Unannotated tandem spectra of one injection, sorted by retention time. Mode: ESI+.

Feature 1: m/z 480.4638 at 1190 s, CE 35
strong (>30%): 182.0641
medium (5-30%): 164.9872
weak (<5%): 135.9430 147.0959 462.1374

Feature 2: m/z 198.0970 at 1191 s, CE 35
strong (>30%): 68.9517 80.9598 82.9327 92.9359 95.0462 97.0096 99.8598 106.9848 111.0307 121.0787 180.0764
medium (5-30%): 66.9760 70.9479 72.0604 78.9922 84.9608 86.0549 109.1101 110.0417 114.0381 125.0880 128.1311 135.0940 139.0246 154.0437 156.0491 163.0320 181.0899

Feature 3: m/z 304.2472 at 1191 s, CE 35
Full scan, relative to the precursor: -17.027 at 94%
strong (>30%): 286.1224 286.9260
medium (5-30%): 199.1288 257.8385 263.0050
weak (<5%): 142.0584 146.9702 159.9539 209.9781 214.9581 223.0420 240.8232 245.1046 260.0482 268.8466 288.1894

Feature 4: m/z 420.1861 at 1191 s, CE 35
strong (>30%): 182.0869
medium (5-30%): 165.0200
weak (<5%): 135.9885 245.0589 374.0312 379.1321 402.0496

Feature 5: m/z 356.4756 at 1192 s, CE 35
strong (>30%): 314.9821 338.2818 339.2286
medium (5-30%): 212.0302 229.2553 260.2271 293.1946 295.3229 310.2584 311.0944 315.9703 321.0502 326.0719 328.0414 333.3839 342.2495
weak (<5%): 118.0532 157.9049 194.0073 199.1803 209.0814 250.9813 268.0723 283.0473 308.1851 311.9296 313.0952 325.2747

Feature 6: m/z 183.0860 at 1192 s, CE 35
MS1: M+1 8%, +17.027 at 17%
strong (>30%): 147.0337 164.9533 166.0837
medium (5-30%): 128.9762 137.0938 141.8457
weak (<5%): 98.8888 110.9980 135.9960

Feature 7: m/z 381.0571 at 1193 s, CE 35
strong (>30%): 200.9763 219.0786 291.0186 318.9886 363.0272
medium (5-30%): 243.0716 246.9955 260.9551 265.1333 269.2458 274.9423 301.1483 321.0193 335.0233 337.1565 340.0569 344.8496
weak (<5%): 109.0705 125.9346 130.8921 260.1678 266.2233 335.7416 350.8908 354.1571 365.0532

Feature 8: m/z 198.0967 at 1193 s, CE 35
strong (>30%): 68.9727 80.9178 83.0291 94.9781 96.8942 107.0634 120.9500 128.0230 180.0723
medium (5-30%): 66.9850 70.9169 72.0208 79.0088 85.9489 92.9297 100.0476 109.0335 111.0260 114.0223 124.0435 125.0613 134.9682 139.0755 151.9776 156.0919 163.0451 169.9165 181.0791

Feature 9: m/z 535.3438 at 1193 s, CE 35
strong (>30%): 281.0576 519.3299
medium (5-30%): 266.9520 518.7154
weak (<5%): 265.0956 353.0919 516.8931

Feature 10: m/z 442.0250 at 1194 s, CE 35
strong (>30%): 395.9601 406.1764 423.4278 424.1505
medium (5-30%): 182.0023 262.8025 313.0928 339.8790 351.9555 354.0735 362.2616 367.7859 379.4423 422.0760

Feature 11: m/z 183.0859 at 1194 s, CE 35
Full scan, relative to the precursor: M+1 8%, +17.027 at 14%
strong (>30%): 146.9558 164.9672 165.9805
medium (5-30%): 128.9821 137.0071 141.9848
weak (<5%): 68.9792 98.9172 110.9967 136.0152

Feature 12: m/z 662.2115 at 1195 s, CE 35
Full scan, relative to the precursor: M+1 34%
strong (>30%): 287.1553 305.0788 322.7845 478.9960
medium (5-30%): 258.7141 269.1502 333.0924 414.8524 438.7566 442.9896 450.9922 461.3745 608.4559 609.0580 626.7234
weak (<5%): 188.9169 389.0778 407.1011 469.8809 477.8391 496.9725 554.6452 573.2316 589.9703 590.6518 602.1404 643.3727 644.2288

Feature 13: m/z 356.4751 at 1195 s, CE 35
strong (>30%): 315.0685 338.3669
medium (5-30%): 118.0561 227.0203 240.1542 241.0851 259.2191 267.0754 268.2237 268.9504 296.7213 311.3722 329.1756 333.0013 339.2280
weak (<5%): 134.0515 182.1059 198.2534 239.2672 278.9419 283.7223 310.3096 321.0114 327.9767

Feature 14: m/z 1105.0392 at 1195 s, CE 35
strong (>30%): 762.8325

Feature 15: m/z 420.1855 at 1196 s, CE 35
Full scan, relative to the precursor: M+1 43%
strong (>30%): 182.0037
medium (5-30%): 136.0635 165.0539

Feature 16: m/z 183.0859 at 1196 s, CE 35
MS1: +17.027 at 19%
strong (>30%): 146.9578 164.9948 165.9777
medium (5-30%): 129.0151 137.0834 141.9539
weak (<5%): 68.8813 110.9837 136.0054

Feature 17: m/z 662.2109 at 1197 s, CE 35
strong (>30%): 286.9940 305.1276 322.8760 450.8887 478.8128
medium (5-30%): 205.1295 259.0678 302.8361 322.1580 332.0048 414.7919 432.7126 443.0091 461.5189 475.1912 523.8312 590.5844 591.2369 626.8884
weak (<5%): 241.2927 273.1118 389.2389 396.9307 462.6985 478.1876 495.9910 510.7233 606.3863

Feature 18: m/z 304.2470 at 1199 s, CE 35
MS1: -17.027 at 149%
strong (>30%): 286.1776 286.9258
medium (5-30%): 258.1026 262.9254
weak (<5%): 142.0735 165.9771 180.8495 185.0634 214.1059 242.0403 244.1766 246.1927 274.2185 275.2572 277.0317

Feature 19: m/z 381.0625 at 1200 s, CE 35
strong (>30%): 200.8385 219.0101 363.0354
medium (5-30%): 236.0093 248.8730 251.1476 261.0403 277.3105 291.1214 299.2610 303.3613 319.1276 320.8823 334.8061 336.9923 344.8637
weak (<5%): 170.0382 231.8427 236.7500 241.9665 247.1853 252.1931 265.1055 347.3592

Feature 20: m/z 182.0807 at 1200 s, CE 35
strong (>30%): 164.9808
medium (5-30%): 136.0214

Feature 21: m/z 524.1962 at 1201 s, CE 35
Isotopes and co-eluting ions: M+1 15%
strong (>30%): 181.9633
medium (5-30%): 164.9479

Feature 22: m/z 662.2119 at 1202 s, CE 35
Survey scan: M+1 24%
strong (>30%): 287.0398 305.0602 322.8472 479.0574
medium (5-30%): 209.0371 259.0740 303.2745 333.0756 334.9949 364.1343 389.3801 415.1952 450.8831 460.7784 469.0688 496.9741 608.1708 626.2876 627.0363
weak (<5%): 189.1078 194.9898 269.1255 371.2043 397.4004 461.4102 573.1241 582.3504 608.9772

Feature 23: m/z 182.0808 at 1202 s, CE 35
strong (>30%): 164.9308
medium (5-30%): 135.9737

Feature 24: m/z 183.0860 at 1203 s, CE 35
strong (>30%): 165.9451 166.9587
medium (5-30%): 86.0085 136.1125 138.0027 139.9244 141.8951 142.9536 148.0559 155.9461
weak (<5%): 105.0610 106.0779 109.9347 124.0526 125.0093 129.8812

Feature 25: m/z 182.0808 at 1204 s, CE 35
strong (>30%): 164.9373
medium (5-30%): 136.0211

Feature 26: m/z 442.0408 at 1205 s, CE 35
strong (>30%): 315.1157 316.3171 321.9426 352.2828 368.2328 386.7829 406.7847 412.9633 424.0760
medium (5-30%): 181.9368 183.1481 260.1358 317.1012 351.1316 380.1861 382.9796 397.4774 405.8485

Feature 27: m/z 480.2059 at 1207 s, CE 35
strong (>30%): 182.0776
medium (5-30%): 165.0292
weak (<5%): 146.9653

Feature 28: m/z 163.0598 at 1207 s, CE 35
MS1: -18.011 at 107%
strong (>30%): 116.9773 145.0016
medium (5-30%): 88.9979 102.9064 106.9240 121.1012 126.9276 134.9288
weak (<5%): 60.9455 81.0069 84.9580 98.9843 115.0264

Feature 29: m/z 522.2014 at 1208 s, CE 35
strong (>30%): 324.8605 342.1005 342.8578 503.8818
medium (5-30%): 181.9543 319.1244 424.0388 442.3019 477.9602 504.6010
weak (<5%): 219.0610 280.9479 287.8873 312.9866 338.4116 359.8888 375.2363 501.5601 505.9064

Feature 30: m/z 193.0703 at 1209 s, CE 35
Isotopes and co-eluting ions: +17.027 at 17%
strong (>30%): 146.8320 156.9507
medium (5-30%): 128.9810 162.9180 164.2154 165.0133 175.0764
weak (<5%): 176.0794

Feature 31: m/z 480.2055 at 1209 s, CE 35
strong (>30%): 182.0538
medium (5-30%): 165.0658
weak (<5%): 136.0459 147.0963

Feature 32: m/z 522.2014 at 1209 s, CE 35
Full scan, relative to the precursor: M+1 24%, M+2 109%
strong (>30%): 325.0779 342.1950 342.8948 504.5139
medium (5-30%): 181.9432 288.8784 336.3460 337.2059 346.2090 359.2880 476.3194 486.5461 503.2481 505.4091
weak (<5%): 270.0319 285.8045 344.3011 392.9564 496.8629

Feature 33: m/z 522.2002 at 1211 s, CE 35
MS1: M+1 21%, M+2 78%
strong (>30%): 325.0688 342.7556
medium (5-30%): 324.3321 342.1136 418.1319 486.2411 504.3036
weak (<5%): 180.9881 343.3947 388.0100 476.0162 499.5264 500.8881 505.0354 507.3885

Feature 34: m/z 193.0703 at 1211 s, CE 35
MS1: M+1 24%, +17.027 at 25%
strong (>30%): 146.8273 156.9637
medium (5-30%): 128.9547 163.0284 174.9169
weak (<5%): 86.8638 148.0306 151.0348 175.9754

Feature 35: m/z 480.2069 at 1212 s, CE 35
strong (>30%): 182.0903
medium (5-30%): 147.0293 165.0083
weak (<5%): 462.1622

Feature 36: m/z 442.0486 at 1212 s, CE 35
strong (>30%): 249.9694 308.2733 395.9172 423.4327 424.1332 424.7345
medium (5-30%): 164.9345 181.9264 269.1829 291.9397 322.1031 349.1337 352.3608 353.8271 368.0364 369.2140 397.9284 410.1814 425.3363

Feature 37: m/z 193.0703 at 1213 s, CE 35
strong (>30%): 146.9204 156.9729 174.9648
medium (5-30%): 129.0341 162.9719 165.0204
weak (<5%): 117.0536 134.9361 136.9938 139.0245 161.0583 174.1705 176.0408

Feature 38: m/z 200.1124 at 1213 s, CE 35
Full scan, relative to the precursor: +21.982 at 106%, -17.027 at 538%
strong (>30%): 154.0595 182.0085 182.9206
medium (5-30%): 98.0039 121.9276 123.9587 128.0274 136.1026 152.0567 158.0632 159.0193 160.0461 164.0415 169.9977 172.0422
weak (<5%): 66.9016 82.9120 93.9944 94.9099 96.9050 108.0807 121.0317 124.8989 125.9640 142.9564 155.9942 190.9185 192.8994

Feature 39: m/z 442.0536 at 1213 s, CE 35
strong (>30%): 312.1474 367.7929 396.0667 423.7691
medium (5-30%): 161.2063 247.7302 276.3035 306.0215 315.3329 325.2490 352.3099 381.9737 386.0903 398.0814 399.2185 412.2849 425.0451

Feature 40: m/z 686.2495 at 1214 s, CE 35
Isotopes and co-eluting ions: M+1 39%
strong (>30%): 324.9087 523.8757
medium (5-30%): 344.1746
weak (<5%): 326.1705 341.1632 343.2702 371.2173 399.1009 488.0425 505.9724 538.4544 668.1741

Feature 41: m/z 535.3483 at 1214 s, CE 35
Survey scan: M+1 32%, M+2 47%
strong (>30%): 281.0845 519.1927
medium (5-30%): 267.0797

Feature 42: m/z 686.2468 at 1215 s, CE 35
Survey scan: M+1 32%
strong (>30%): 324.7676 523.8539
medium (5-30%): 271.0812
weak (<5%): 241.1726 506.2641

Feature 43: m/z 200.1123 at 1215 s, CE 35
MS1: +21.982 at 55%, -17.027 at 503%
strong (>30%): 181.9921 183.0192
medium (5-30%): 69.9292 83.0042 83.8674 93.8804 94.9218 112.0429 122.0502 126.0043 128.0437 136.1726 140.0247 152.1631 153.9887 156.0378 157.9999 158.9480 164.0214 191.0920
weak (<5%): 81.0017 85.9192 95.9668 123.9227 130.0490 142.0987 169.9699 172.0363

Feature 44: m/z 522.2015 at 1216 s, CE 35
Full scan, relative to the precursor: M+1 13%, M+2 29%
strong (>30%): 325.0280 325.9572 342.7515
medium (5-30%): 191.8788 270.9501 285.7241 290.0038 321.0364 341.7032 343.9783 361.2100 388.8721 392.0438 397.1447 504.4154 505.1098 505.7126
weak (<5%): 221.2474 467.2877 479.3681

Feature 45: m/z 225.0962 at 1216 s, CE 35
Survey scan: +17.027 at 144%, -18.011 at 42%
strong (>30%): 206.9712 209.0343
medium (5-30%): 105.0190 137.0066 146.9824 164.9555 179.1597 181.0572 183.0845 184.0009 189.1281 197.0120 208.0342
weak (<5%): 100.1147 107.0479 108.9763 118.9593 121.0164 151.0528 154.9926 161.0059 163.0472 168.8034 211.0516

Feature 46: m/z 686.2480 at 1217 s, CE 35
strong (>30%): 324.8652 523.3340 523.9703
medium (5-30%): 270.9065 344.2416 488.5591 506.2823 519.2038
weak (<5%): 222.9420 253.2368 288.9489 402.9687 414.7822 429.1977 505.0253 526.7970 667.6517

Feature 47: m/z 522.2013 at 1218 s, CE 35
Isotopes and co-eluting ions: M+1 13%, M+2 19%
strong (>30%): 324.9766 326.0207 342.9724 343.7204 504.8354
medium (5-30%): 163.7949 181.9639 257.0532 272.2637 288.7203 341.9445 357.1295 363.8953 367.3696 403.8900 407.1935 419.1221 423.0010 431.3918 443.1221 462.8246 477.1161 487.2642 487.9085 506.3655

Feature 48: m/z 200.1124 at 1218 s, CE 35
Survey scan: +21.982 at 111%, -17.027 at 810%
strong (>30%): 181.9879 182.9706
medium (5-30%): 81.9599 84.0330 99.9282 122.0535 125.1121 128.0410 136.0933 140.1577 152.0830 154.0558 158.1254 158.9709 164.0878 170.0527 172.1846
weak (<5%): 69.9456 83.0266 98.8732 106.9544 107.9517 112.0718 115.0391 129.1529 129.9778 156.1649 165.1237

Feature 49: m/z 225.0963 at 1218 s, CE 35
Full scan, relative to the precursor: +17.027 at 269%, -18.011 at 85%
strong (>30%): 207.0157 208.9278
medium (5-30%): 105.0047 147.0613 165.0293 178.9557 184.0261 189.1539 197.0253 208.0231 211.0391
weak (<5%): 100.0067 109.0877 112.9901 120.9077 123.0576 126.8340 132.9804 136.9715 138.8201 153.0619 155.1758 162.9592 168.9122 181.1735 195.0417 204.8037

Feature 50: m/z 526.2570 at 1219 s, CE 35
strong (>30%): 365.2138
medium (5-30%): 182.1270 184.0218 274.1504 344.9768 347.1600 352.0234 364.2968
weak (<5%): 164.8813 183.2089 260.2261 294.1102 305.0297 321.1875 392.2324 397.0978 435.1829 507.7366

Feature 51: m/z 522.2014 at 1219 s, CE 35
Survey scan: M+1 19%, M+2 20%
strong (>30%): 324.7297 325.9113 342.6657 344.0957 505.7394
medium (5-30%): 316.3470 326.9819 388.0453 402.8942 419.1675 431.3569 440.7875 449.2354 462.7778 482.1121 486.9158
weak (<5%): 466.4457

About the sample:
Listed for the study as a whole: Petroselinum crispum, blank sample
Acquired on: LTQ-FT (Thermo Fisher Scientific)
Sample: organism: Petroselinum crispum; treatment: greenhouse grown, 34S labeled; tissue: shoot; cultivar: Paramount
Dataset: LC-MS analysis of parsley
